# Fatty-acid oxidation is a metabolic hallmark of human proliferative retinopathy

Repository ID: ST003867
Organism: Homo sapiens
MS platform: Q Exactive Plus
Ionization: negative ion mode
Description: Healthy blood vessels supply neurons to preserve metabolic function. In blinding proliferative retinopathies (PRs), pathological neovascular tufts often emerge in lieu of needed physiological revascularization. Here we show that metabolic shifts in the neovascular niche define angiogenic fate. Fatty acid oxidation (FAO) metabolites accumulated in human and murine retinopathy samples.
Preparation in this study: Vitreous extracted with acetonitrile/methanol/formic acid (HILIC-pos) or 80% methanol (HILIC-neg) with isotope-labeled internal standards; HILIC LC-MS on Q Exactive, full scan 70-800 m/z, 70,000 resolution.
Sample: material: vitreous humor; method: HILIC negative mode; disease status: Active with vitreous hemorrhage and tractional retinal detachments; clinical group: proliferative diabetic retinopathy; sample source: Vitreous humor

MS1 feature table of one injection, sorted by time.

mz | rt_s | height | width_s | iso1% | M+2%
176.984 | 307 | 6.6e5 | 120 | - | -
108.996 | 307 | 1.4e6 | 3 | - | -
119.035 | 307 | 1.6e5 | 11 | - | -
129.019 | 308 | 3.6e5 | 3 | - | -
174.041 | 308 | 1.8e5 | 13 | - | -
204.971 | 308 | 1.5e5 | 29 | - | -
174.013 | 308 | 8.3e5 | 14 | 18 | -
274.060 | 308 | 2.0e5 | 12 | - | -
487.284 | 308 | 1.4e5 | 4 | - | -
175.037 | 309 | 3.3e5 | 7 | - | -
71.014 | 309 | 2.3e5 | 3 | - | -
249.038 | 309 | 2.2e5 | 24 | - | -
142.999 | 309 | 8.5e5 | 24 | - | -
247.041 | 309 | 5.4e5 | 43 | - | -
299.081 | 309 | 4.3e5 | 13 | - | -
486.316 | 309 | 1.6e5 | 2 | - | -
514.303 | 309 | 4.1e5 | 127 | 33 | -
154.999 | 309 | 2.6e5 | 8 | - | -
227.076 | 309 | 1.4e5 | 8 | - | -
599.381 | 309 | 1.4e5 | 3 | - | -
108.996 | 310 | 1.4e6 | 2 | - | -
212.085 | 310 | 3.4e5 | 13 | - | -
246.940 | 310 | 3.4e5 | 121 | - | -
156.991 | 310 | 1.7e6 | 12 | - | -
129.056 | 310 | 8.3e5 | 17 | - | -
287.043 | 310 | 5.3e5 | 12 | - | -
250.108 | 310 | 2.7e5 | 24 | - | -
255.016 | 310 | 5.5e5 | 13 | - | -
212.065 | 310 | 3.6e5 | 9 | - | -
71.014 | 310 | 2.2e5 | 2 | - | -
100.497 | 311 | 1.9e5 | 13 | - | -
189.969 | 311 | 1.8e5 | 12 | - | -
204.981 | 311 | 1.4e5 | 4 | - | -
188.970 | 311 | 1.7e6 | 17 | - | -
195.050 | 311 | 9.6e5 | 16 | - | -
163.025 | 311 | 1.7e5 | 2 | - | -
71.014 | 312 | 2.3e5 | 7 | - | -
158.993 | 312 | 1.4e5 | 7 | - | -
108.996 | 312 | 1.1e6 | 1 | - | -
198.990 | 312 | 2.2e5 | 12 | - | -
167.013 | 313 | 2.5e5 | 3 | - | -
97.976 | 313 | 3.4e5 | 15 | - | -
175.953 | 313 | 6.9e5 | 16 | - | -
141.011 | 313 | 5.4e5 | 3 | - | -
156.943 | 313 | 4.6e5 | 14 | - | -
110.992 | 313 | 4.1e5 | 14 | - | -
146.046 | 313 | 3.0e5 | 5 | - | -
99.971 | 313 | 2.3e5 | 10 | - | -
212.089 | 313 | 1.5e5 | 7 | - | -
190.965 | 314 | 3.4e5 | 9 | - | -
178.945 | 314 | 2.6e5 | 7 | - | -
208.935 | 314 | 1.4e5 | 6 | - | -
156.997 | 314 | 9.8e5 | 18 | - | -
78.966 | 314 | 5.2e5 | 14 | - | -
141.011 | 314 | 5.1e5 | 6 | - | -
100.969 | 314 | 1.7e5 | 8 | - | -
249.977 | 314 | 1.3e5 | 13 | - | -
168.019 | 314 | 8.2e5 | 8 | 5 | -
177.949 | 314 | 2.3e5 | 9 | - | -
178.051 | 314 | 1.4e5 | 3 | - | -
108.996 | 315 | 1.4e6 | 6 | - | -
335.050 | 315 | 5.0e5 | 6 | - | -
129.019 | 315 | 3.1e5 | 9 | - | -
357.032 | 315 | 2.0e5 | 2 | - | -
261.529 | 315 | 1.3e5 | 8 | - | -
249.024 | 315 | 5.9e5 | 5 | - | -
189.003 | 315 | 5.5e5 | 6 | - | -
124.015 | 315 | 3.6e5 | 7 | - | -
197.032 | 315 | 1.6e6 | 7 | - | -
271.006 | 315 | 4.2e5 | 5 | - | -
115.820 | 315 | 1.7e5 | 7 | - | -
175.426 | 316 | 1.3e5 | 7 | - | -
108.996 | 316 | 1.3e6 | 2 | - | -
182.032 | 316 | 1.8e5 | 5 | - | -
167.015 | 317 | 3.8e5 | 3 | - | -
167.014 | 317 | 3.8e5 | 6 | - | -
212.065 | 317 | 3.3e5 | 14 | - | -
105.019 | 317 | 7.0e5 | 12 | - | -
135.030 | 317 | 7.1e5 | 34 | - | -
198.035 | 317 | 1.3e5 | 3 | - | -
76.970 | 317 | 1.3e6 | 2 | - | -
175.051 | 318 | 2.0e5 | 3 | - | -
141.012 | 318 | 5.1e5 | 6 | - | -
141.026 | 318 | 1.5e5 | 2 | - | -
76.970 | 319 | 1.1e6 | 2 | - | -
175.035 | 319 | 2.2e5 | 3 | - | -
127.001 | 319 | 1.5e6 | 3 | - | -
90.986 | 319 | 2.1e5 | 14 | - | -
71.014 | 319 | 1.7e5 | 1 | - | -
691.388 | 319 | 1.4e5 | 2 | - | -
108.996 | 319 | 1.3e6 | 4 | - | -
76.970 | 320 | 1.2e6 | 4 | - | -
105.019 | 320 | 6.4e5 | 2 | - | -
137.024 | 320 | 3.6e5 | 7 | - | -
320.997 | 320 | 1.3e5 | 3 | - | -
157.123 | 321 | 2.7e5 | 123 | - | -
108.996 | 321 | 1.3e6 | 2 | - | -
127.001 | 321 | 1.4e6 | 2 | - | -
98.972 | 321 | 1.3e6 | 2 | - | -
141.011 | 321 | 5.4e5 | 9 | - | -
119.017 | 322 | 7.0e5 | 2 | - | -
212.089 | 322 | 1.4e5 | 18 | - | -
115.004 | 322 | 2.0e5 | 2 | - | -
100.497 | 322 | 1.5e5 | 32 | - | -
113.022 | 322 | 1.1e6 | 4 | - | -
122.022 | 322 | 2.0e5 | 19 | - | -
214.079 | 323 | 1.8e5 | 21 | - | -
209.074 | 323 | 1.4e5 | 3 | - | -
515.304 | 323 | 1.4e5 | 11 | - | -
172.964 | 323 | 1.3e5 | 6 | - | -
129.019 | 323 | 2.5e5 | 2 | - | -
98.972 | 323 | 9.4e5 | 3 | - | -
105.019 | 324 | 7.1e5 | 6 | - | -
191.020 | 324 | 3.2e5 | 42 | - | -
175.035 | 324 | 2.1e5 | 33 | - | -
108.996 | 324 | 1.4e6 | 6 | - | -
119.017 | 324 | 6.4e5 | 3 | - | -
129.056 | 325 | 5.0e5 | 24 | - | -
71.014 | 325 | 1.9e5 | 1 | - | -
76.970 | 325 | 1.3e6 | 3 | - | -
90.986 | 325 | 2.0e5 | 1 | - | -
172.966 | 325 | 1.3e5 | 3 | - | -
71.014 | 326 | 1.8e5 | 2 | - | -
129.019 | 327 | 2.2e5 | 2 | - | -
175.051 | 327 | 2.3e5 | 7 | - | -
76.970 | 327 | 1.3e6 | 3 | - | -
127.001 | 328 | 1.3e6 | 6 | - | -
113.022 | 328 | 1.0e6 | 4 | - | -
105.019 | 328 | 8.1e5 | 3 | - | -
119.017 | 328 | 6.3e5 | 4 | - | -
129.019 | 328 | 2.5e5 | 7 | - | -
71.014 | 328 | 1.6e5 | 2 | - | -
141.011 | 329 | 4.7e5 | 3 | - | -
108.996 | 330 | 1.4e6 | 4 | - | -
115.004 | 330 | 1.5e5 | 9 | - | -
71.014 | 331 | 1.9e5 | 2 | - | -
212.061 | 331 | 1.3e5 | 2 | - | -
175.037 | 332 | 1.8e5 | 2 | - | -
119.017 | 332 | 5.8e5 | 2 | - | -
108.996 | 332 | 1.3e6 | 3 | - | -
141.011 | 333 | 4.2e5 | 6 | - | -
175.051 | 333 | 2.3e5 | 10 | - | -
119.017 | 333 | 6.1e5 | 1 | - | -
175.051 | 333 | 2.0e5 | 7 | - | -
105.019 | 334 | 8.4e5 | 3 | - | -
156.997 | 335 | 2.9e5 | 3 | - | -
175.051 | 335 | 2.0e5 | 4 | - | -
129.019 | 335 | 2.1e5 | 2 | - | -
119.017 | 336 | 6.0e5 | 2 | - | -
135.030 | 336 | 5.7e5 | 13 | - | -
71.014 | 336 | 1.5e5 | 5 | - | -
105.019 | 337 | 8.1e5 | 2 | 3 | -
108.996 | 337 | 1.4e6 | 3 | - | -
635.360 | 337 | 1.4e5 | 8 | - | -
175.025 | 337 | 8.9e5 | 3 | - | -
156.997 | 338 | 2.9e5 | 8 | - | -
129.019 | 338 | 2.1e5 | 3 | - | -
212.089 | 338 | 1.5e5 | 17 | - | -
108.996 | 338 | 1.4e6 | 7 | - | -
76.970 | 338 | 1.3e6 | 3 | - | -
90.986 | 338 | 1.9e5 | 53 | - | -
119.017 | 339 | 5.5e5 | 3 | - | -
141.011 | 339 | 4.1e5 | 11 | 9 | -
274.104 | 339 | 3.7e5 | 5 | - | -
96.976 | 341 | 1.6e6 | 2 | - | -
76.970 | 341 | 1.3e6 | 2 | - | -
127.001 | 341 | 1.0e6 | 4 | - | -
175.025 | 341 | 7.9e5 | 3 | - | -
105.019 | 341 | 8.8e5 | 7 | - | -
119.017 | 342 | 5.6e5 | 2 | - | -
71.014 | 342 | 1.3e5 | 3 | - | -
158.989 | 342 | 2.7e5 | 70 | - | -
157.994 | 342 | 1.8e5 | 51 | - | -
76.970 | 343 | 1.4e6 | 6 | - | -
119.017 | 343 | 5.0e5 | 1 | - | -
155.947 | 343 | 3.7e5 | 75 | - | -
129.019 | 343 | 2.1e5 | 7 | - | -
172.965 | 343 | 1.3e5 | 23 | - | -
463.307 | 343 | 1.7e5 | 142 | - | -
127.001 | 344 | 9.6e5 | 3 | - | -
99.006 | 344 | 1.7e6 | 2 | - | -
119.017 | 344 | 5.0e5 | 2 | - | -
155.002 | 344 | 1.6e6 | 61 | 4 | -
108.996 | 344 | 1.3e6 | 4 | - | -
113.022 | 344 | 8.9e5 | 2 | - | -
71.014 | 345 | 1.7e5 | 3 | - | -
141.012 | 345 | 2.9e5 | 5 | - | -
99.006 | 347 | 1.6e6 | 3 | - | -
105.019 | 347 | 9.2e5 | 4 | - | -
127.001 | 347 | 9.4e5 | 3 | - | -
117.001 | 347 | 1.5e5 | 25 | - | -
212.086 | 348 | 3.4e5 | 175 | - | -
108.996 | 348 | 1.3e6 | 3 | - | -
132.996 | 348 | 2.4e5 | 255 | - | -
141.011 | 349 | 3.1e5 | 6 | - | -
76.970 | 349 | 1.3e6 | 2 | - | -
156.997 | 350 | 1.9e5 | 2 | - | -
175.051 | 350 | 1.9e5 | 9 | - | -
76.970 | 350 | 1.3e6 | 2 | - | -
119.017 | 350 | 6.1e5 | 6 | - | -
129.019 | 350 | 1.9e5 | 17 | - | -
127.001 | 350 | 8.7e5 | 3 | - | -
108.996 | 351 | 1.3e6 | 2 | - | -
127.001 | 351 | 9.3e5 | 3 | - | -
212.065 | 351 | 3.4e5 | 100 | - | -
175.037 | 351 | 1.5e5 | 3 | - | -
141.012 | 351 | 3.1e5 | 8 | 8 | -
105.019 | 352 | 9.8e5 | 3 | 3 | -
135.030 | 352 | 5.5e5 | 5 | - | -
175.053 | 352 | 1.8e5 | 2 | - | -
175.036 | 353 | 1.7e5 | 7 | - | -
175.025 | 355 | 5.8e5 | 25 | - | -
175.051 | 355 | 1.8e5 | 7 | - | -
105.019 | 355 | 9.7e5 | 3 | - | -
141.011 | 356 | 2.9e5 | 3 | - | -
175.035 | 356 | 1.7e5 | 5 | - | -
119.017 | 356 | 5.3e5 | 3 | - | -
476.291 | 356 | 1.5e5 | 87 | - | -
254.961 | 357 | 4.9e5 | 177 | - | -
96.976 | 358 | 1.2e6 | 4 | - | -
119.017 | 358 | 5.0e5 | 7 | - | -
476.339 | 358 | 1.7e5 | 76 | - | -
172.966 | 358 | 1.5e5 | 16 | - | -
108.996 | 359 | 1.2e6 | 8 | - | -
127.001 | 359 | 8.8e5 | 2 | - | -
99.006 | 360 | 1.4e6 | 4 | - | -
141.011 | 360 | 2.9e5 | 12 | - | -
175.036 | 360 | 1.8e5 | 7 | - | -
175.053 | 360 | 1.3e5 | 6 | - | -
127.001 | 361 | 7.6e5 | 2 | - | -
99.006 | 363 | 1.3e6 | 4 | - | -
96.976 | 363 | 9.4e5 | 51 | - | -
175.036 | 363 | 1.8e5 | 6 | - | -
105.019 | 363 | 9.4e5 | 2 | - | -
175.051 | 363 | 2.0e5 | 20 | - | -
108.996 | 365 | 1.2e6 | 3 | - | -
119.017 | 365 | 5.0e5 | 16 | - | -
141.012 | 365 | 2.2e5 | 7 | - | -
127.001 | 365 | 7.1e5 | 2 | - | -
260.023 | 367 | 1.5e5 | 5 | - | -
105.019 | 367 | 1.0e6 | 3 | - | -
635.360 | 367 | 1.4e5 | 17 | - | -
286.105 | 367 | 1.3e5 | 9 | - | -
270.935 | 368 | 1.8e5 | 92 | - | -
175.037 | 368 | 1.4e5 | 2 | - | -
127.001 | 368 | 7.4e5 | 3 | - | -
141.011 | 368 | 2.5e5 | 9 | - | -
212.089 | 368 | 1.4e5 | 16 | - | -
108.996 | 369 | 1.1e6 | 4 | - | -
105.019 | 369 | 9.4e5 | 1 | - | -
175.036 | 370 | 1.7e5 | 8 | - | -
240.020 | 370 | 1.4e5 | 5 | - | -
260.998 | 370 | 2.4e5 | 6 | - | -
120.013 | 371 | 4.8e5 | 5 | - | -
241.012 | 371 | 1.7e5 | 6 | - | -
151.985 | 371 | 1.6e5 | 5 | - | -
105.019 | 371 | 1.0e6 | 6 | - | -
212.062 | 371 | 1.3e5 | 9 | - | -
99.006 | 371 | 1.2e6 | 4 | 2 | -
519.333 | 371 | 1.5e5 | 46 | - | -
127.001 | 372 | 7.0e5 | 2 | - | -
156.997 | 372 | 1.7e5 | 8 | - | -
212.067 | 373 | 3.2e5 | 96 | - | -
129.019 | 373 | 1.7e5 | 13 | - | -
76.970 | 373 | 1.0e6 | 2 | - | -
108.996 | 373 | 1.2e6 | 2 | - | -
175.035 | 374 | 1.6e5 | 5 | - | -
175.037 | 374 | 1.4e5 | 1 | - | -
87.009 | 375 | 1.2e6 | 2 | - | -
242.176 | 375 | 1.4e5 | 71 | - | -
105.019 | 375 | 9.0e5 | 1 | 6 | -
105.019 | 376 | 1.0e6 | 3 | - | -
141.011 | 376 | 2.4e5 | 7 | - | -
156.997 | 376 | 1.6e5 | 10 | - | -
212.061 | 376 | 1.3e5 | 3 | - | -
108.996 | 377 | 1.2e6 | 2 | - | -
135.030 | 378 | 4.3e5 | 12 | - | -
175.035 | 378 | 1.6e5 | 6 | - | -
142.020 | 378 | 1.4e6 | 4 | - | -
87.009 | 378 | 1.3e6 | 4 | - | -
99.006 | 378 | 1.1e6 | 3 | - | -
127.001 | 378 | 7.1e5 | 5 | - | -
113.022 | 378 | 5.6e5 | 9 | - | -
108.996 | 378 | 1.1e6 | 1 | - | -
87.009 | 379 | 1.0e6 | 9 | - | -
212.089 | 380 | 1.4e5 | 17 | - | -
142.020 | 381 | 1.3e6 | 3 | - | -
105.019 | 381 | 1.1e6 | 6 | - | -
172.950 | 381 | 1.4e5 | 5 | - | -
99.006 | 381 | 1.1e6 | 3 | - | -
141.012 | 381 | 1.9e5 | 3 | - | -
105.019 | 381 | 9.3e5 | 1 | - | -
127.001 | 381 | 6.2e5 | 4 | - | -
99.006 | 382 | 1.0e6 | 1 | - | -
141.012 | 383 | 2.2e5 | 4 | - | -
175.036 | 383 | 1.6e5 | 7 | - | -
99.006 | 383 | 1.0e6 | 4 | - | -
105.019 | 384 | 1.0e6 | 3 | - | -
155.947 | 384 | 3.9e5 | 11 | - | -
142.020 | 385 | 1.2e6 | 4 | - | -
115.004 | 385 | 1.4e5 | 2 | - | -
127.001 | 385 | 5.5e5 | 2 | - | -
175.036 | 386 | 1.7e5 | 7 | - | -
71.014 | 386 | 1.5e5 | 5 | - | -
450.276 | 386 | 1.4e5 | 80 | - | -
108.996 | 386 | 1.2e6 | 4 | - | -
141.011 | 387 | 2.1e5 | 10 | 10 | -
175.036 | 387 | 1.8e5 | 5 | - | -
175.050 | 387 | 1.8e5 | 15 | - | -
175.051 | 387 | 1.7e5 | 13 | - | -
142.020 | 388 | 1.2e6 | 5 | - | -
105.019 | 388 | 1.1e6 | 3 | - | -
87.009 | 388 | 7.3e5 | 2 | - | -
119.017 | 388 | 5.0e5 | 15 | - | -
172.950 | 388 | 1.6e5 | 12 | - | -
127.001 | 388 | 5.5e5 | 2 | - | -
135.030 | 388 | 4.5e5 | 4 | - | -
172.952 | 388 | 1.5e5 | 3 | - | -
87.009 | 390 | 6.5e5 | 4 | - | -
175.037 | 390 | 1.6e5 | 3 | - | -
175.035 | 390 | 1.7e5 | 7 | - | -
115.004 | 391 | 2.2e5 | 8 | - | -
105.019 | 391 | 9.0e5 | 2 | - | -
99.006 | 392 | 1.0e6 | 7 | - | -
177.040 | 392 | 9.0e5 | 21 | - | -
129.019 | 392 | 1.7e5 | 18 | - | -
175.051 | 392 | 1.5e5 | 7 | - | -
172.950 | 393 | 1.6e5 | 7 | - | -
135.030 | 393 | 4.0e5 | 4 | - | -
141.012 | 393 | 1.9e5 | 10 | - | -
175.035 | 393 | 1.8e5 | 8 | - | -
296.038 | 393 | 1.7e5 | 4 | - | -
581.371 | 393 | 1.4e5 | 10 | - | -
142.020 | 394 | 1.2e6 | 6 | - | -
212.062 | 394 | 1.3e5 | 11 | - | -
140.012 | 395 | 1.9e5 | 4 | - | -
156.997 | 395 | 1.3e5 | 17 | - | -
76.970 | 395 | 1.6e6 | 9 | - | -
108.996 | 395 | 1.1e6 | 9 | - | -
113.022 | 395 | 4.5e5 | 5 | - | -
105.019 | 395 | 1.1e6 | 4 | - | -
119.017 | 395 | 5.0e5 | 15 | - | -
617.350 | 395 | 1.3e5 | 10 | - | -
127.001 | 396 | 4.9e5 | 2 | - | -
90.986 | 396 | 1.6e5 | 52 | - | -
142.020 | 397 | 9.8e5 | 2 | - | -
141.012 | 397 | 1.4e5 | 2 | - | -
135.030 | 397 | 3.9e5 | 13 | - | -
172.950 | 397 | 1.6e5 | 4 | - | -
108.996 | 397 | 1.1e6 | 5 | - | -
99.006 | 397 | 8.9e5 | 2 | - | -
175.051 | 397 | 1.8e5 | 13 | - | -
130.087 | 397 | 1.8e5 | 47 | - | -
99.006 | 399 | 9.6e5 | 6 | - | -
127.001 | 399 | 5.4e5 | 3 | - | -
129.019 | 399 | 1.8e5 | 12 | - | -
115.004 | 399 | 1.8e5 | 3 | - | -
141.012 | 399 | 1.7e5 | 3 | - | -
105.019 | 400 | 1.1e6 | 4 | - | -
116.929 | 400 | 4.6e5 | 83 | - | -
172.951 | 400 | 1.6e5 | 6 | - | -
494.321 | 400 | 1.5e5 | 66 | - | -
115.004 | 400 | 2.0e5 | 3 | - | -
108.996 | 400 | 1.1e6 | 5 | - | -
127.001 | 400 | 4.7e5 | 3 | - | -
141.011 | 400 | 1.6e5 | 6 | - | -
142.020 | 402 | 1.0e6 | 1 | - | -
240.001 | 402 | 1.5e5 | 4 | - | -
172.952 | 402 | 1.4e5 | 2 | - | -
76.970 | 402 | 1.6e6 | 22 | - | -
105.019 | 403 | 9.5e5 | 2 | - | -
127.001 | 403 | 4.4e5 | 5 | - | -
172.950 | 403 | 1.6e5 | 4 | - | -
175.051 | 404 | 1.7e5 | 15 | - | -
554.372 | 405 | 2.1e5 | 134 | - | -
76.970 | 405 | 1.4e6 | 2 | - | -
177.040 | 405 | 8.7e5 | 27 | - | -
99.006 | 405 | 8.6e5 | 4 | - | -
141.012 | 405 | 1.6e5 | 8 | - | -
141.012 | 405 | 1.4e5 | 3 | - | -
136.007 | 406 | 1.8e5 | 4 | - | -
129.019 | 406 | 1.5e5 | 11 | - | -
201.965 | 406 | 3.5e5 | 5 | - | -
435.276 | 406 | 1.6e5 | 104 | - | -
115.004 | 407 | 2.7e5 | 6 | - | -
108.996 | 407 | 9.5e5 | 2 | - | -
105.019 | 407 | 1.1e6 | 4 | - | -
99.006 | 407 | 8.1e5 | 2 | - | -
486.316 | 407 | 1.8e5 | 116 | - | -
175.036 | 408 | 1.7e5 | 9 | - | -
172.950 | 408 | 1.7e5 | 4 | - | -
135.030 | 409 | 3.8e5 | 7 | - | -
105.019 | 409 | 1.1e6 | 4 | - | -
175.051 | 410 | 1.9e5 | 8 | - | -
492.286 | 410 | 1.4e5 | 33 | - | -
175.037 | 410 | 1.7e5 | 4 | - | -
141.012 | 410 | 1.5e5 | 3 | - | -
115.004 | 411 | 3.4e5 | 3 | - | -
105.019 | 411 | 9.4e5 | 1 | - | -
71.014 | 411 | 1.6e5 | 8 | - | -
